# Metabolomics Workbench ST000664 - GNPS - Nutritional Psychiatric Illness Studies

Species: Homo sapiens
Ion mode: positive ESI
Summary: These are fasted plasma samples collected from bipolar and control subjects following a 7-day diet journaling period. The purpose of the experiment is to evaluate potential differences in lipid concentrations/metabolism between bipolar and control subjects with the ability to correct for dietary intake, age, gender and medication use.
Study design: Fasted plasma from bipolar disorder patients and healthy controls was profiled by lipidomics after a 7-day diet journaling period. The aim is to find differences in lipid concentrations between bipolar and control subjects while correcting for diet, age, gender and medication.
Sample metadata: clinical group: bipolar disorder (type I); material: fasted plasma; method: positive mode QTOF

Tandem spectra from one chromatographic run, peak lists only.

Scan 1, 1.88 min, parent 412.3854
mz | INTENSITY
----- | -----
55.0579 | 2
57.0725 | 1
59.0628 | 83
83.0862 | 2
100.1134 | 16
115.0748 | 2
146.8730 | 2
149.0243 | 5
150.0249 | 3
151.0284 | 1
167.0344 | 1
217.0166 | 73
218.0208 | 78
218.0453 | 1
232.9810 | 27
247.2337 | 2
250.9781 | 1
250.9931 | 7
279.0925 | 2
292.0216 | 3
293.0049 | 26
293.1808 | 8
311.0173 | 7
311.1953 | 5
321.1550 | 2
331.3123 | 1
349.3033 | 1
352.0409 | 10
377.3019 | 7
394.3273 | 1
395.1663 | 5
395.2280 | 8
395.3150 | 10
395.3378 | 1
395.3869 | 4
412.3890 | 100

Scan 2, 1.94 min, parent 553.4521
mz | INTENSITY
----- | -----
59.0624 | 26
356.0662 | 1
436.1890 | 2
493.1523 | 3
497.0927 | 2
511.3095 | 3
517.3846 | 3
517.4745 | 1
536.4094 | 5
536.4248 | 4
536.4415 | 5
553.4536 | 100

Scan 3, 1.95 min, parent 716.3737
mz | INTENSITY
----- | -----
104.1059 | 2
184.0714 | 11
195.0421 | 4
504.3329 | 8
504.3600 | 2
520.6819 | 2
522.3552 | 100
612.2172 | 2
716.3753 | 16

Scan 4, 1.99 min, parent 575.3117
mz | INTENSITY
----- | -----
59.0632 | 13
81.0715 | 1
195.0345 | 1
279.2328 | 1
289.2116 | 1
294.9812 | 1
307.2602 | 1
389.3434 | 1
455.1006 | 2
461.3404 | 1
514.2139 | 1
514.2363 | 1
515.2325 | 1
515.3026 | 1
539.4372 | 2
557.4444 | 8
575.3077 | 100

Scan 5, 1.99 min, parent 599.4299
mz | INTENSITY
----- | -----
59.0630 | 6
219.1748 | 1
319.1948 | 100
337.2056 | 15
435.1798 | 1
470.2317 | 2
526.2911 | 3
599.4348 | 61

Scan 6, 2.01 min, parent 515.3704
mz | INTENSITY
----- | -----
116.9609 | 3
195.0324 | 5
195.0571 | 2
217.0140 | 5
232.9833 | 4
235.0798 | 7
235.1252 | 2
237.1460 | 3
247.1647 | 10
251.9911 | 3
265.1738 | 9
273.1805 | 3
291.1939 | 1
295.2202 | 3
320.2061 | 4
434.4033 | 6
457.2634 | 1
458.1521 | 9
459.1584 | 37
462.4083 | 4
480.3993 | 3
498.4044 | 12
515.3663 | 100

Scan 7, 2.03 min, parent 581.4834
mz | INTENSITY
----- | -----
59.0633 | 10
60.0597 | 3
104.1091 | 3
184.0748 | 15
185.0766 | 9
195.0346 | 13
240.1006 | 3
294.2097 | 3
393.2996 | 4
457.2046 | 2
461.3034 | 4
463.3056 | 2
477.2184 | 2
485.2977 | 1
495.2397 | 5
501.3626 | 4
522.3614 | 17
523.2432 | 1
523.3565 | 100
523.3839 | 15
539.2079 | 4
546.3940 | 12
546.4221 | 1
564.4293 | 4
581.4910 | 34

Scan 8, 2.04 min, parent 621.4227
mz | INTENSITY
----- | -----
59.0637 | 1
104.1048 | 1
184.0701 | 4
217.0194 | 1
232.9876 | 3
341.1939 | 2
402.1769 | 1
426.9925 | 2
427.0144 | 1
427.0293 | 4
427.2273 | 3
427.3557 | 5
435.1694 | 3
445.0107 | 1
466.1826 | 5
476.2108 | 2
497.0898 | 1
505.2773 | 6
522.2396 | 2
522.3522 | 10
541.4653 | 5
561.2915 | 4
561.3060 | 1
561.3798 | 6
563.4292 | 6
585.4196 | 1
586.4568 | 5
603.0369 | 4
604.4261 | 3
621.4149 | 100

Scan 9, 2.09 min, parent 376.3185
mz | INTENSITY
----- | -----
55.0571 | 1
256.9697 | 12
274.9745 | 1
302.1884 | 3
341.2730 | 5
341.3056 | 10
359.3141 | 10
376.3198 | 100

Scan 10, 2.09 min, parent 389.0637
mz | INTENSITY
----- | -----
116.9684 | 31
118.9868 | 1
134.9793 | 5
152.9873 | 1
195.0362 | 100
310.9906 | 1
329.0097 | 3
371.0532 | 18
389.0648 | 8

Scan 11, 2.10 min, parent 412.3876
mz | INTENSITY
----- | -----
59.0623 | 67
67.0657 | 3
100.1087 | 5
150.0232 | 5
217.0209 | 20
218.0161 | 9
232.9793 | 2
232.9959 | 5
250.9914 | 7
292.9951 | 7
293.0105 | 4
412.3887 | 100

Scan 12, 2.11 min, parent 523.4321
mz | INTENSITY
----- | -----
59.0639 | 5
86.0974 | 4
87.1012 | 3
104.1082 | 26
105.1123 | 5
125.0012 | 6
184.0740 | 100
185.0786 | 30
340.2878 | 9
391.3941 | 4
467.1639 | 8
469.4131 | 10
487.4115 | 10
505.3480 | 63
505.4185 | 24
510.3582 | 4
523.4363 | 35

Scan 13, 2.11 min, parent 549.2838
mz | INTENSITY
----- | -----
59.0629 | 11
104.1081 | 8
105.1075 | 2
105.1171 | 1
124.9998 | 2
184.0726 | 24
185.0756 | 6
195.0275 | 2
195.0399 | 1
377.0970 | 2
433.1510 | 8
434.1584 | 2
434.2039 | 1
435.1691 | 1
463.3235 | 3
472.2887 | 4
489.2198 | 7
490.2327 | 11
492.2680 | 2
493.2173 | 2
493.2737 | 4
531.3572 | 9
531.4165 | 2
531.4409 | 3
547.6333 | 1
549.2869 | 100

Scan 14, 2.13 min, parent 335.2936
mz | INTENSITY
----- | -----
59.0642 | 5
81.0682 | 15
95.0851 | 6
123.1208 | 5
135.1165 | 10
147.0837 | 13
195.0352 | 6
203.1859 | 12
243.1728 | 11
256.9709 | 36
271.1982 | 7
271.2061 | 17
274.9815 | 12
275.1560 | 29
275.1724 | 7
279.1266 | 7
335.2940 | 100

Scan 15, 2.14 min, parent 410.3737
mz | INTENSITY
----- | -----
57.0711 | 1
59.0632 | 48
59.0894 | 1
71.0878 | 1
113.1328 | 1
115.0757 | 1
149.0239 | 14
159.1178 | 1
167.0344 | 2
254.2316 | 2
261.1365 | 1
261.1521 | 1
279.1628 | 2
375.2934 | 1
393.2275 | 4
393.3262 | 2
410.3745 | 100

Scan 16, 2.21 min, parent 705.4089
mz | INTENSITY
----- | -----
59.0629 | 4
184.0788 | 2
185.0765 | 1
217.0179 | 11
217.1064 | 3
455.1375 | 7
510.3508 | 2
511.1956 | 15
511.3589 | 10
645.4297 | 1
645.4534 | 1
705.4094 | 100

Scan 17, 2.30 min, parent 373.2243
mz | INTENSITY
----- | -----
59.0624 | 4
81.0709 | 3
98.9795 | 2
116.9684 | 6
263.2501 | 18
264.2472 | 7
283.2658 | 5
284.2759 | 11
288.8783 | 7
295.1973 | 100
313.2047 | 27
355.2293 | 10
355.2399 | 8

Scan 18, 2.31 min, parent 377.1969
mz | INTENSITY
----- | -----
55.0577 | 2
131.0891 | 1
147.0198 | 6
165.0397 | 1
175.0139 | 8
241.0601 | 5
256.9675 | 40
274.9761 | 3
295.1950 | 41
299.1886 | 1
313.2015 | 11
317.1797 | 15
321.0368 | 12
359.3081 | 6
360.2866 | 5
377.2001 | 100

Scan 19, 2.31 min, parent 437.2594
mz | INTENSITY
----- | -----
59.0624 | 12
149.0225 | 3
295.1964 | 22
313.2057 | 5
313.2228 | 3
355.2133 | 12
377.1991 | 100
378.2020 | 2
395.2107 | 18
401.3584 | 8
419.3474 | 5

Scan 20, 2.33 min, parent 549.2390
mz | INTENSITY
----- | -----
59.0652 | 3
119.0871 | 5
120.0908 | 3
146.8715 | 1
148.8889 | 4
232.9841 | 29
250.9934 | 11
263.1286 | 1
293.0068 | 7
311.0132 | 4
321.0302 | 2
355.2852 | 2
377.0851 | 2
377.1008 | 1
387.1234 | 1
398.2106 | 2
489.2232 | 100
489.3034 | 2
489.3221 | 3
490.2998 | 2
507.2374 | 12
507.2727 | 4
508.2204 | 2
531.4286 | 4
532.2781 | 13
532.3086 | 1

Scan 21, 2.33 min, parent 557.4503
mz | INTENSITY
----- | -----
301.1386 | 1
301.2113 | 100
317.2131 | 3
357.0564 | 2
374.1085 | 2
437.2063 | 5
495.2310 | 4
497.2211 | 5
497.2730 | 3
499.2861 | 3
522.4211 | 3
522.4453 | 5
539.4070 | 2
539.4726 | 6
540.4420 | 4

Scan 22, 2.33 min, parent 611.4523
mz | INTENSITY
----- | -----
277.2094 | 1
278.2185 | 2
279.2304 | 5
280.2343 | 4
280.2466 | 1
294.2483 | 2
295.1952 | 100
295.2372 | 2
296.1971 | 2
298.2446 | 2
313.2040 | 28
331.2171 | 2
354.2330 | 4
355.2170 | 11
373.2235 | 1
390.3475 | 1
404.3603 | 4
417.2147 | 2
453.1673 | 1
490.2551 | 1
491.2158 | 3
491.2333 | 3
522.4388 | 2
540.4527 | 3
549.6824 | 1
551.1310 | 1
551.4358 | 84
558.4514 | 9
558.4800 | 3
569.4413 | 8
573.4177 | 1
576.4756 | 18
593.4763 | 1
594.4812 | 14
611.4575 | 32

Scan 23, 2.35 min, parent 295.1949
mz | INTENSITY
----- | -----
56.9672 | 1
116.9682 | 6
134.9809 | 2
169.0560 | 1
179.1047 | 1
195.0368 | 11
196.0396 | 2
199.0219 | 2
204.1143 | 1
211.0971 | 1
225.1173 | 1
237.0818 | 6
277.2093 | 1
295.1943 | 100

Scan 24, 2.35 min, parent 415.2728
mz | INTENSITY
----- | -----
295.1938 | 100
296.1978 | 2
303.0807 | 3
313.2039 | 23
331.2212 | 1
355.2168 | 20
355.2591 | 1
373.2328 | 4

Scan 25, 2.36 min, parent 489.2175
mz | INTENSITY
----- | -----
129.0126 | 3
146.8725 | 1
147.0181 | 4
175.0126 | 4
195.0370 | 4
209.1138 | 1
232.9835 | 40
237.0810 | 3
250.9873 | 6
250.9984 | 1
294.9859 | 2
295.0004 | 4
295.1895 | 4
321.0258 | 7
321.0369 | 7
377.0923 | 40
433.1531 | 25
489.2226 | 100

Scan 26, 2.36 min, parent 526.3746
mz | INTENSITY
----- | -----
86.0999 | 1
89.0592 | 2
104.1083 | 1
125.0006 | 1
133.0859 | 1
177.1115 | 1
184.0733 | 39
185.0758 | 16
186.0795 | 7
283.1721 | 1
327.2001 | 13
445.3949 | 3
466.2128 | 1
508.3598 | 1
508.3788 | 2
509.3785 | 1
509.4138 | 2
524.6728 | 1
526.3759 | 100

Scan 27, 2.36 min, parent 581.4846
mz | INTENSITY
----- | -----
59.0636 | 14
195.0380 | 7
301.2178 | 3
370.3567 | 34
521.3483 | 16
523.3627 | 4
564.4446 | 8
581.4811 | 100

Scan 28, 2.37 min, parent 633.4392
mz | INTENSITY
----- | -----
59.0629 | 4
263.2422 | 2
281.2505 | 3
295.2017 | 5
299.2431 | 2
300.2645 | 3
377.1866 | 3
377.2026 | 10
395.2036 | 3
548.3605 | 2
573.2368 | 1
573.2672 | 1
573.4166 | 100
591.4224 | 9
591.4584 | 3
615.4388 | 2
616.5214 | 5
617.4871 | 2

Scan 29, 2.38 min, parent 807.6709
mz | INTENSITY
----- | -----
184.0780 | 13
295.1920 | 77
313.2123 | 5
489.2206 | 10
490.2311 | 48
491.2209 | 20
491.2386 | 20
551.4181 | 100
551.4489 | 89
613.4345 | 80
613.4660 | 46
747.3566 | 17
747.4742 | 59
807.6760 | 59

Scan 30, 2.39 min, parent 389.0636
mz | INTENSITY
----- | -----
114.9559 | 1
116.9680 | 25
134.9806 | 3
152.9896 | 2
195.0361 | 100
195.0670 | 1
329.0023 | 1
371.0540 | 21
389.0664 | 7

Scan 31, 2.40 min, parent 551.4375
mz | INTENSITY
----- | -----
59.0613 | 16
184.0746 | 19
185.0729 | 1
295.1923 | 42
313.2088 | 25
393.1423 | 4
413.3321 | 12
471.3566 | 11
491.2236 | 6
491.2459 | 13
533.3914 | 5
533.4542 | 9
534.4251 | 5
551.4385 | 100

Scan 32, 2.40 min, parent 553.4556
mz | INTENSITY
----- | -----
59.0603 | 25
295.1965 | 4
512.1929 | 7
518.4111 | 15
553.4551 | 100

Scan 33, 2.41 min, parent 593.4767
mz | INTENSITY
----- | -----
59.0637 | 2
95.0881 | 1
137.1315 | 2
155.1132 | 5
175.1461 | 2
187.1533 | 1
195.0275 | 1
195.0335 | 3
266.2209 | 3
277.2185 | 1
279.2348 | 1
303.2355 | 3
311.2120 | 2
389.3374 | 11
390.3350 | 3
399.3219 | 4
403.3640 | 12
404.3814 | 3
437.3385 | 4
460.4009 | 1
462.3608 | 4
476.3797 | 2
533.3383 | 4
540.4513 | 9
557.4404 | 2
557.4578 | 2
558.4542 | 30
558.4930 | 3
575.4657 | 29
575.4960 | 6
576.3220 | 4
576.4518 | 8
576.4753 | 26
593.4711 | 100

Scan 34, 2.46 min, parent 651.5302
mz | INTENSITY
----- | -----
59.0626 | 12
184.0732 | 31
185.0749 | 6
201.0465 | 1
457.3216 | 2
489.2237 | 2
547.2723 | 1
562.3101 | 1
593.4720 | 1
593.4824 | 2
607.3949 | 1
634.4942 | 1
651.5302 | 100

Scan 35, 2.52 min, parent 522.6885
mz | INTENSITY
----- | -----
104.1059 | 19
124.9944 | 10
184.0748 | 100
217.0191 | 10
239.0034 | 11
258.1114 | 14
321.2161 | 14
328.2279 | 6
339.2894 | 13
379.0912 | 7
403.2154 | 36
459.2029 | 30
487.4001 | 8
500.8106 | 12
504.3281 | 22
504.3676 | 8
504.3898 | 8
504.4212 | 28

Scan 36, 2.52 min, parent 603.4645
mz | INTENSITY
----- | -----
320.2177 | 1
321.2097 | 100
339.2216 | 20
603.4641 | 78

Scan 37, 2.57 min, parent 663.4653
mz | INTENSITY
----- | -----
321.2106 | 100
322.2163 | 3
339.2218 | 19
380.2468 | 3
381.2373 | 12
469.3283 | 2
522.3275 | 2
546.3610 | 1
603.4664 | 100
604.4680 | 1

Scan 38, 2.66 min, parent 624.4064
mz | INTENSITY
----- | -----
59.0622 | 15
184.0772 | 4
259.0048 | 1
293.2147 | 3
295.2282 | 1
447.2245 | 2
460.2156 | 3
461.2493 | 1
465.1746 | 1
495.1852 | 1
503.2254 | 7
504.2968 | 1
504.3190 | 4
505.2591 | 3
506.2849 | 7
508.2848 | 4
520.1860 | 2
525.3816 | 10
535.4739 | 3
553.4606 | 6
561.4684 | 4
562.3178 | 47
564.2957 | 2
564.3309 | 1
564.3494 | 2
565.2667 | 5
571.4651 | 13
580.3322 | 2
589.4217 | 5
589.4830 | 20
606.4600 | 3
607.3275 | 1
607.4489 | 5
607.4775 | 10
607.5145 | 1
624.4107 | 100

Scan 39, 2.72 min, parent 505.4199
mz | INTENSITY
----- | -----
462.2707 | 11
469.4046 | 4
487.4140 | 21
505.4229 | 100

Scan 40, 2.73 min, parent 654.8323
mz | INTENSITY
----- | -----
337.0242 | 6
393.0850 | 6
469.1176 | 3
525.1795 | 18
526.1834 | 3
581.2425 | 59
582.2443 | 14
637.3038 | 100
638.3091 | 36
